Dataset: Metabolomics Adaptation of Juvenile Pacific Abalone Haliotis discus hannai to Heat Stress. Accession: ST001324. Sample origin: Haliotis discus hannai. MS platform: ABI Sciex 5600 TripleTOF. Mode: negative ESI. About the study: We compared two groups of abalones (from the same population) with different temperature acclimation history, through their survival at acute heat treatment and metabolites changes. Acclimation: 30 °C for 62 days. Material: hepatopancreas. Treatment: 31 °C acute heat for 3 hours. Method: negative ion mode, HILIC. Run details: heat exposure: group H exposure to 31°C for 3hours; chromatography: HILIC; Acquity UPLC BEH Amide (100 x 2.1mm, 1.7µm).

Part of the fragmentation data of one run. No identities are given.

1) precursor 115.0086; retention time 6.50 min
43.0178:100  59.0150:86  97.9315:86

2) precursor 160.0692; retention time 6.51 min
55.0183:43  57.0368:43  59.0161:43  60.0156:43
70.0301:43  71.0108:50  72.9926:50  88.0465:43
98.0581:43  101.0219:43  112.0463:43  115.0019:43
116.0699:100

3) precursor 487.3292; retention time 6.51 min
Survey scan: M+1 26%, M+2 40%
42.0026:43  61.9913:100  116.9314:100  127.0524:50
128.0364:50  132.0313:50  144.1142:50  165.0442:43
166.0858:100  315.1117:43  322.9555:43  323.1197:43
326.1987:43  339.1111:50  340.1910:100  341.2208:43
343.1185:43  348.8954:43  425.1217:50  427.1147:50
443.1459:50  469.2204:100

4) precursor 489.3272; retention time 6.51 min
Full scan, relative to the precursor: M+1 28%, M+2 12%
45.9921:29  59.0139:67  61.9835:33  72.9926:29
75.0102:29  78.9555:33  87.0092:33  101.0262:29
132.0313:33  146.0404:33  147.0509:33  151.0881:33
154.0459:33  210.0771:67  273.0424:33  369.1057:33
407.0974:100  426.3018:100  429.0511:67  469.1808:33
471.1950:33  487.3058:67

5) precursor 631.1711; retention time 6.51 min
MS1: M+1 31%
61.9868:33  72.9950:29  87.0092:29  97.0379:29
111.0193:67  119.0348:29  123.0655:29  124.9780:29
205.0762:33  211.0008:67  274.0372:67  279.0687:33
305.0208:100  355.0992:33  363.1390:33  472.9965:33
511.0661:67  549.2347:33  568.3821:33  569.1730:33
613.2581:67  629.2088:100

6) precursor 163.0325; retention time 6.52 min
59.0117:100  60.9929:86  73.0310:100  83.0134:86
87.0104:86  91.0263:86  92.0279:86

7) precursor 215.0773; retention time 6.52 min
56.0235:43  59.0107:100  71.0108:50  72.9938:43
78.9580:50  83.0493:43  84.0512:43  88.0359:43
96.0079:43  96.9604:43  99.0793:43  111.9868:50
115.0034:50  127.1142:43  144.9860:43  155.0259:50
171.0925:43

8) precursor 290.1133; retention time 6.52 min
61.9890:100  72.0078:50  79.9551:43  83.0237:43
85.0358:43  87.0091:43  96.9673:43  99.0220:43
100.0426:43  113.0347:50  115.0396:43  125.0298:43
130.0814:43  132.0297:43  149.0292:43  154.0842:43
156.0810:50  157.0622:43  166.0640:43  167.0270:50
211.0416:50  247.9415:50

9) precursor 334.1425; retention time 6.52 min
45.9930:29  59.0171:67  61.9879:100  64.9999:29
71.0132:67  86.0262:29  87.0091:33  89.0250:100
97.0656:29  98.0553:29  113.0407:29  127.0413:33
129.0289:29  130.0622:29  138.0338:29  139.0544:29
142.0550:33  143.0281:29  145.0977:29  152.9698:29
160.0616:67  253.0593:33

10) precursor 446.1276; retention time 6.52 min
61.9868:100  78.9667:17  80.9737:14  86.9921:17
96.9728:17  98.0274:14  100.0412:14  124.0073:33
155.0836:17  180.9867:17  182.0223:17  188.0475:17
243.0337:17  257.1173:17  282.0392:33  285.0231:17
286.0656:33  313.0022:17  345.0630:33  381.1329:33
411.1478:17  428.0793:17

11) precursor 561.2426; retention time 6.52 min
61.9946:50  71.0143:43  87.0118:43  96.9687:43
98.0594:43  117.0241:43  124.0183:43  143.0348:43
154.0528:50  179.0559:50  217.0781:50  243.0337:50
261.0600:43  272.0842:43  414.1652:50  416.1638:43
419.0845:43  441.0804:50  513.1967:50  517.2606:50
531.2863:100  543.2275:50

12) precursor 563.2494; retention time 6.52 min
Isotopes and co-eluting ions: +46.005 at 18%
139.0959:25  173.0872:25  183.0799:25  190.0667:50
227.0731:25  272.0703:25  273.1143:25  318.0120:25
337.1316:25  355.1707:50  371.9812:25  387.1455:25
399.1968:25  400.1239:25  459.0930:25  466.1781:50
500.3183:50  519.2344:100  531.2183:25  533.2153:25
536.2115:25  545.1321:25

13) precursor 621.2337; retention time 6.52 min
45.9921:9  61.9890:100  96.0079:9  114.9974:9
169.0253:9  173.0890:9  185.0762:9  197.0659:9
203.0607:9  238.0817:9  243.1104:9  244.0798:9
299.1563:9  309.1209:9  339.1808:9  340.0925:9
455.1060:11  509.0443:11  519.2120:11  563.2075:11
585.1755:11  603.1416:11

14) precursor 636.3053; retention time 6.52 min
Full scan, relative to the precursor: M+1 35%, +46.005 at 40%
71.0238:29  141.0184:29  143.0533:29  175.0320:29
176.0337:29  182.9962:29  188.0012:29  202.0786:29
232.0918:67  246.1193:29  252.0499:29  265.1447:33
273.1422:29  276.1185:100  359.1198:33  461.1489:33
463.2546:29  484.0137:29  484.2270:29  576.0330:33
603.2072:33  621.1447:33

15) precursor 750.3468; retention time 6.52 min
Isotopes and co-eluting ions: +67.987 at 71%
86.0027:86  136.9677:86  188.9987:86  191.0269:100
207.0572:86  227.1091:86  285.0254:86  298.1266:86
313.0221:86  329.1189:86  354.0988:86  359.0159:86
375.0612:86  397.0993:86  406.2103:86  407.1001:86
408.1215:100  460.2440:86  468.0977:86  532.1385:100
636.2041:100  747.9615:100

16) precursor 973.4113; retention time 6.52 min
61.9890:43  122.9751:43  326.0616:43  340.2117:43
407.0916:50  447.1307:43  475.1995:43  503.0599:43
572.1002:43  589.1733:43  631.0042:43  652.3015:43
661.3956:43  665.2103:43  681.1254:43  732.0397:43
732.1880:43  734.3038:43  750.1000:43  750.2924:100
751.1010:43  772.0855:43

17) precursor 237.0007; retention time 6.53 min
41.0049:43  43.0003:100  45.0072:43  60.0145:43
61.9846:50  62.9922:100  72.9890:43  78.9567:43
87.0104:50  89.0581:43  99.9316:43  100.9330:43
108.0148:43  113.0272:43  116.9314:50  118.8356:43
119.0854:43  120.9761:50  123.9807:43  154.9507:50
158.9665:50  233.1592:50

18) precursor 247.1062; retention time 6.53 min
58.0324:43  71.0487:43  72.0066:50  74.0264:50
82.0343:50  85.0423:43  87.0157:43  94.9451:43
103.0076:43  111.0563:100  113.0347:50  115.0863:50
117.9304:43  120.9792:43  123.0624:43  141.0718:100
147.0799:43  148.8371:43  151.9357:43  152.0361:43
161.0659:43  167.0942:43

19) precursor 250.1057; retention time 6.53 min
59.0139:100  61.9890:50  71.0167:50  72.0424:43
74.0239:43  86.0301:43  88.0399:50  91.9228:43
96.0492:43  100.0356:50  113.0556:43  150.0483:43
151.9565:43  159.0853:43  176.0207:43  194.0474:43
206.1119:43  218.1187:50  232.0811:43  234.1194:43

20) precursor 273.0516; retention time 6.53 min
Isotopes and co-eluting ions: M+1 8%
55.0162:4  59.0128:46  61.9890:4  67.0059:4
74.0094:4  78.9567:63  79.9463:4  82.9738:4
85.0281:5  86.0053:4  88.0412:4  96.9659:5
99.0751:4  100.0370:4  101.0671:4  110.9823:100
116.9299:5  157.1045:5  213.1968:5  214.1027:5
241.0136:41  250.1393:5

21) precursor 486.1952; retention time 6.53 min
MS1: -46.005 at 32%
61.9913:33  83.0467:67  193.0600:33  196.0119:33
200.9296:33  211.0028:33  272.9495:33  295.0989:33
313.1812:33  327.1410:33  328.0414:33  337.0877:33
344.0874:33  346.0322:33  353.2135:67  364.0983:33
371.2146:100  382.1102:33  394.1393:33  398.1193:33
442.1376:67  468.0247:100

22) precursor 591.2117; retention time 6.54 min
61.9935:25  71.0143:21  87.0039:21  89.0263:21
92.0266:21  135.0322:100  138.9832:25  139.8543:21
142.0550:21  143.9253:21  171.0815:21  191.0522:21
207.0815:25  221.1009:21  223.0674:21  225.0047:21
227.0456:21  399.0311:21  413.0963:21  455.1360:50
528.3169:25  573.1461:25

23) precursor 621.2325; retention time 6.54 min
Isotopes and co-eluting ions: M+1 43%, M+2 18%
61.9901:100  126.8988:13  133.0116:13  141.0234:13
143.0348:13  187.0794:13  217.0532:13  219.0869:13
231.0653:13  234.0334:13  235.0621:13  268.0841:13
275.0990:13  277.0627:13  279.0240:13  359.0159:15
463.2426:13  474.3115:13  477.1591:13  478.9842:13
561.1949:15  591.1773:31

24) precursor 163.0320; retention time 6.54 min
55.0214:43  57.0400:50  59.0150:100  91.0170:43
103.0077:43  119.0118:43

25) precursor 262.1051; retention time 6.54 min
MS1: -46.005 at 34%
57.0347:43  58.0292:43  59.0150:50  61.9913:50
69.0341:43  87.0078:43  96.0506:50  98.0247:100
98.9619:43  106.0478:43  114.0485:43  117.0211:43
127.0065:50  130.0847:50  140.9967:43  142.0801:43
146.0625:43  151.0259:43  156.0231:43  205.0702:43

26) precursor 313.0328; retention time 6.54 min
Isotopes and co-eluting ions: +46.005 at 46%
59.0161:33  61.9879:33  71.0144:29  72.9938:100
74.9944:33  81.0306:29  83.0506:33  85.0346:29
87.0105:33  88.0399:67  91.0196:100  94.0313:33
97.0310:33  99.0052:29  100.0356:29  115.0004:29
116.0729:29  124.0340:33  136.9842:33  188.9756:33
217.0388:33  233.0112:33

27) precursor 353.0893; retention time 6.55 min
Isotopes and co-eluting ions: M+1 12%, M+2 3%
59.0161:6  61.9902:6  71.0203:4  73.0370:4
75.0078:15  85.0281:29  87.0065:65  89.0250:4
99.0052:4  103.0405:4  113.0243:8  115.0019:10
125.0235:4  129.0210:26  157.0130:8  175.0228:8
177.0383:20  195.0530:100

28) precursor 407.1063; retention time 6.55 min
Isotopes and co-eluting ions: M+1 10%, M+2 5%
61.9868:7  80.9661:11  152.9907:7  164.9847:14
206.9986:9  225.0047:100

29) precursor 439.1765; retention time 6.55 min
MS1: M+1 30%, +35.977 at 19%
61.9891:10  71.0120:5  74.0252:5  95.9749:5
100.0356:5  101.0191:5  114.0530:5  116.0336:47
116.9284:5  119.0333:5  122.9720:5  124.0027:5
125.0267:5  142.0517:5  143.0315:5  171.0117:5
202.0747:5  225.0068:10  262.0965:16  278.1140:5
407.0889:100  421.3143:5

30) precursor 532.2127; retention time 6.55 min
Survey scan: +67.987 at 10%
61.9891:100  72.9986:11  78.9168:26  113.0228:26
146.0506:13  154.0529:13  156.0302:13  169.0637:13
176.0543:26  198.0278:13  216.0524:26  274.1093:26
275.0920:26  331.0927:11  334.1323:11  335.0423:11
353.9694:11  355.1602:11  424.1719:13  469.3056:65
488.2307:13  514.2193:26

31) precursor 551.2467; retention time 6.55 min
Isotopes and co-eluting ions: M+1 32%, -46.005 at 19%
61.9902:20  87.0092:40  99.0080:20  100.0399:20
131.0337:20  144.0670:20  161.0553:100  172.1032:20
175.0749:40  176.0562:20  188.0880:20  200.0859:20
244.0711:20  275.0781:20  293.1660:20  348.1346:17
351.1592:17  375.1483:20  407.1654:20  491.0045:20
532.1873:40  533.1863:20

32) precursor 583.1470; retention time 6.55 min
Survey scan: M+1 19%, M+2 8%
96.9618:100  325.1818:33  523.0812:67  539.1509:33
539.2618:67  581.3304:33  581.5541:33

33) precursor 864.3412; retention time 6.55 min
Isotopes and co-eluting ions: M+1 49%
61.9913:13  115.0050:13  117.9259:13  139.0180:13
141.0201:13  142.0533:13  154.0598:13  193.0347:13
204.0933:13  277.1002:13  293.0890:31  339.0852:31
375.1102:13  480.2092:15  524.2099:15  542.1931:15
583.1208:100  583.3482:15  640.9630:15  700.1893:15
744.0850:15  804.2340:15

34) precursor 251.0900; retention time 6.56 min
71.0132:86  94.9807:86  108.0718:86  115.0065:86
129.0178:86  144.9979:86  157.0341:86  165.1147:86
178.1395:86  188.9988:86  206.0413:86  214.9590:86
219.1182:86  232.9018:86  233.9582:100

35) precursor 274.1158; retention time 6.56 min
41.9989:67  57.0379:29  59.0161:100  61.9868:29
73.0298:33  80.0507:29  82.0343:29  83.0211:67
84.0512:29  85.0294:29  88.0359:33  96.0438:29
96.9687:29  98.0247:29  100.0778:33  101.0700:29
124.0449:33  127.0508:33  130.0927:67  144.0703:33
250.9401:33  256.1156:33

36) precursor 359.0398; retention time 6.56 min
59.0172:50  61.9913:50  71.0523:43  72.9938:50
78.9630:43  87.0564:43  89.0237:100  95.0259:43
97.0268:43  113.0272:43  114.0335:43  115.0396:43
117.0196:43  131.0353:43  132.0313:43  133.0295:50
137.0121:43  142.0533:43  154.9962:50  193.0347:100
200.9894:50  297.1448:50

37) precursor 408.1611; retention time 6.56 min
61.9857:67  71.0108:33  74.0228:67  80.9648:67
94.9807:67  101.0234:33  115.0035:33  125.0235:33
127.0572:67  128.0348:67  135.0486:33  143.0466:100
146.0472:33  156.0231:33  167.0779:33  179.0447:67
197.0580:67  210.0792:67  225.0068:67  254.0776:100
272.0935:100  275.1037:67

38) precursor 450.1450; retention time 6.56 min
61.9868:33  71.0215:33  87.0052:33  100.0370:33
101.0205:33  103.0405:33  113.0243:100  116.0699:100
126.0060:33  154.0476:33  168.0038:67  179.0353:33
193.0328:67  194.0807:33  212.0923:100  230.1030:67
272.0471:33  286.0300:33  288.0013:33  290.1014:33
387.2009:33  408.0904:100

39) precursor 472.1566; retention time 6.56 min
61.9879:67  78.9593:33  79.9514:29  100.9937:33
110.9852:33  113.0347:29  116.9299:29  136.0089:29
143.9945:29  145.0588:33  151.8560:29  155.0329:33
157.0112:29  173.0040:29  175.0693:29  181.0189:29
182.0129:100  189.0355:33  200.0461:33  258.1595:33
437.2227:33  454.1743:33

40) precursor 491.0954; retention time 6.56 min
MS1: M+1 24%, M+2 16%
59.0139:25  61.9835:25  85.0294:21  87.0118:21
94.9972:25  96.9549:25  100.0722:21  101.0248:21
110.9912:21  133.0133:25  146.0506:25  243.0075:25
286.9791:25  300.1221:25  328.0669:25  345.0031:25
428.2481:25  431.1554:25  447.0774:100  447.1992:25
472.1076:25  474.0944:25

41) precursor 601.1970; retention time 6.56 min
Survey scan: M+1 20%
61.9913:50  154.0616:43  175.0247:50  188.9949:43
198.9861:43  201.0053:43  201.1807:43  204.0090:43
205.0521:43  217.0885:50  249.0470:43  257.1422:100
258.0827:43  447.0744:50  459.1232:50  477.1868:50
482.0927:50  521.2090:100  538.2865:50  541.1171:50
557.1011:50  583.2125:50

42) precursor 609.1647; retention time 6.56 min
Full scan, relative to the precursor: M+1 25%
61.9913:50  87.0105:43  88.0386:43  93.0500:43
100.0385:43  105.0170:50  145.0148:100  161.0535:43
169.0747:43  200.0760:43  218.0773:50  219.0808:100
228.1014:43  245.0029:43  257.1512:43  422.1570:50
428.9376:50  503.1168:100  511.1074:50  549.1162:50
565.2438:50  601.1589:100

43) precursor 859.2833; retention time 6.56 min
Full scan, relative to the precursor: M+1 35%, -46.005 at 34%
111.0445:21  201.0671:21  218.0731:21  219.0766:21
273.0633:21  280.0932:21  347.0159:21  375.0531:21
388.9311:21  391.1375:21  397.1190:21  405.0641:21
459.1594:21  464.1869:21  469.0134:21  487.1756:21
503.0979:21  609.1238:100  609.2487:25  779.2834:50
796.2950:25  842.2748:25

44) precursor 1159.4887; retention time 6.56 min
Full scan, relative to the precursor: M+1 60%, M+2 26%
415.0753:43  448.1209:43  450.1640:43  547.2112:43
594.2292:43  601.2451:43  628.2222:43  739.0336:43
757.4811:43  801.1762:43  816.1781:43  816.3428:43
859.2154:100  859.3266:50  859.5820:43  990.1180:43
1038.1202:43  1096.3646:43  1100.0857:43  1137.8511:43
1149.4756:43

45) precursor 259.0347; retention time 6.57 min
59.0107:33  64.0000:29  72.0460:29  78.9631:67
79.9552:29  80.9156:29  81.0370:29  83.0506:29
96.9715:29  100.0751:33  123.0297:29  126.0628:29
127.0382:29  128.1160:29  130.0847:33  131.0868:29
132.0976:29  143.0786:29  171.0062:100  197.1311:33
198.9545:33  199.1726:67

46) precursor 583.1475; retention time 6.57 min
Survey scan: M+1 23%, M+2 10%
89.0277:86  96.0135:86  96.9646:100  99.0221:86
113.0273:86  117.0227:86  120.0151:86  133.0134:86
141.0118:86  145.0521:86  221.0426:86  241.0007:100
279.0618:100  325.1743:100  343.0432:100  380.1023:100
503.1643:100  523.0718:100  539.0435:100  539.2457:100
565.2642:100  581.2595:100

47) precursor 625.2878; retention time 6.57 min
124.0074:5  193.0289:5  268.0567:5  360.1781:5
412.0433:4  422.1427:5  424.1663:4  427.0945:4
431.1468:4  436.6647:4  445.1808:4  449.9913:4
452.0565:4  483.0406:10  543.2540:5  565.1004:5
581.2290:5  583.1177:100  583.2704:5  607.2145:5
616.2410:5  623.3255:5

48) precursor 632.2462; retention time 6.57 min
61.9880:100  62.8863:8  71.0108:8  72.9962:8
111.0060:8  141.0152:8  157.0095:8  158.0466:8
195.1021:8  213.0923:8  220.0762:8  229.0873:8
257.1693:8  258.0783:8  281.1527:8  290.0608:9
569.2874:9  569.3879:9  581.2053:9  614.1740:9
625.0951:9  625.2462:19

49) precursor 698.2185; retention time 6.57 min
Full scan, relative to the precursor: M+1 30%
61.9913:43  78.9568:43  124.0090:43  127.0145:43
130.0543:43  133.0182:43  194.0044:43  218.9914:43
243.0120:43  244.0581:43  252.0590:43  257.1130:43
304.0081:43  311.1777:50  312.1006:43  313.0124:100
321.1349:43  431.1731:43  435.1039:43  632.1560:50
639.1216:100  654.1409:50

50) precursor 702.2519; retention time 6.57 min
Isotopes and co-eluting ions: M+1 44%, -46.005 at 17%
132.0281:50  141.0102:43  145.0115:43  161.0411:43
218.0068:43  255.1024:43  300.0468:50  321.0568:43
322.1026:50  323.1097:50  376.0691:43  395.1054:43
411.0056:43  412.1574:43  415.0497:43  442.1439:43
448.0973:43  546.1403:50  622.1613:50  658.2772:50
684.3204:50  698.1756:100

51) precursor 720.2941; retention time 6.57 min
115.0005:29  146.0456:29  179.0504:29  186.0737:29
205.0260:29  229.0682:29  248.0900:29  249.1669:29
264.1002:29  269.0815:29  275.0829:29  307.1427:29
317.1232:29  321.0543:33  339.1449:29  340.1109:29
417.1768:33  488.1347:33  492.1513:33  632.1030:33
676.1873:33  702.2214:100

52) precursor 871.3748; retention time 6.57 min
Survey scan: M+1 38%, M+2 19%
59.0161:86  191.0193:86  235.0429:86  289.1473:86
308.0793:86  314.1048:86  359.0189:86  369.0816:86
414.1884:86  463.0947:86  484.7285:86  488.1378:86
493.5396:86  504.2493:86  513.0602:86  549.2186:86
559.0069:86  572.0536:86  599.0007:86  612.2426:86
720.2291:100  811.0876:100

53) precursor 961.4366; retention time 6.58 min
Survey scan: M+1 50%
243.0580:43  323.0668:43  355.9182:43  544.6863:43
545.8480:43  547.1029:43  583.1143:43  600.3670:43
619.1888:43  622.8555:43  628.1908:43  633.3367:43
723.2947:43  758.0229:43  768.9536:43  781.1168:43
781.2621:50  823.9777:43  828.0691:43  871.3608:100
901.0920:50  902.0161:100

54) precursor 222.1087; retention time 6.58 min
60.0222:86  61.9902:86  71.0120:100  73.0299:86
78.9593:86  89.0277:86  118.0541:100  132.0071:86

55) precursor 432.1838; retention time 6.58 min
61.9880:100  87.0105:5  126.0580:7  170.0391:5
199.1111:5  432.1803:5

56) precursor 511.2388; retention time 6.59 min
59.0118:39  61.9858:10  175.0191:8  176.0469:8
184.0796:8  185.0782:8  193.0797:8  264.0979:19
281.1432:10  295.1328:10  324.3233:8  325.1489:19
337.1524:8  338.1156:8  339.1370:10  370.2245:10
382.1708:19  396.1368:19  423.2319:10  451.3277:100
467.2318:10  493.2118:19

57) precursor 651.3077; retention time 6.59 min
87.0092:100  199.0080:50  234.0335:43  243.1018:50
244.0866:100  250.9313:43  261.1100:100  311.1578:50
389.2971:43  407.1712:100  433.2385:43  434.0433:43
434.1604:43  440.9242:43  451.3307:100  455.0373:43
463.0583:43  465.1836:43  511.2314:100  558.2993:50
588.3041:50  633.2517:100

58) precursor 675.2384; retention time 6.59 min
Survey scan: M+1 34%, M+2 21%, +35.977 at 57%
61.9858:43  175.0321:50  195.0511:50  353.0738:100
500.0389:43  504.0883:43  507.2009:43  511.0122:43
517.1554:43  520.1254:43  525.0727:43  537.0256:43
538.1530:43  551.2227:100  595.2302:100  612.3920:50
613.1852:50  631.1846:50  645.2789:50  651.2363:50
657.2895:100  673.0809:50

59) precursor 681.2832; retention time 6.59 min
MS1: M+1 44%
125.0298:17  154.0477:17  184.0663:17  257.0701:17
275.0991:17  303.0753:17  311.1628:17  359.0081:17
505.0132:17  521.1931:14  535.0117:14  556.1895:17
583.0938:17  584.1123:17  599.0350:17  604.1985:17
612.3920:17  619.1293:17  619.2377:17  621.0540:17
663.2368:100  675.1971:83

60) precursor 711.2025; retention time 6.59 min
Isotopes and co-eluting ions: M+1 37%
61.9924:5  96.9591:11  241.9921:5  242.2217:5
243.0163:28  264.0887:5  269.9720:5  275.0805:6
278.0649:5  280.0956:5  321.0467:6  386.0764:6
593.2261:6  629.7485:6  631.1952:6  651.2506:6
663.2006:6  667.2637:6  681.2944:6  689.7940:6
708.9218:6  711.2060:100

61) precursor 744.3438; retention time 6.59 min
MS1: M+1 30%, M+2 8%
142.0500:10  157.0517:10  643.2493:19  681.4522:10
699.7731:10  700.0370:10  700.2862:100  701.5958:10
708.1549:10  711.1948:29  742.0051:19

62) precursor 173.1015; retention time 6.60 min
55.0173:13  59.0226:16  59.9710:13  72.9914:13
76.9727:31  78.9580:47  83.0506:16  112.0776:13
131.0852:13  136.9398:100  154.9525:31

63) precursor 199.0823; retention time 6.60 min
42.0026:100  42.9975:86  44.9987:86  59.0139:100
69.0306:86  72.9914:86  80.9661:86  85.0048:86
96.9577:100  100.9514:86  104.9479:86  116.9527:100
138.0950:86  143.0433:86  154.9472:86
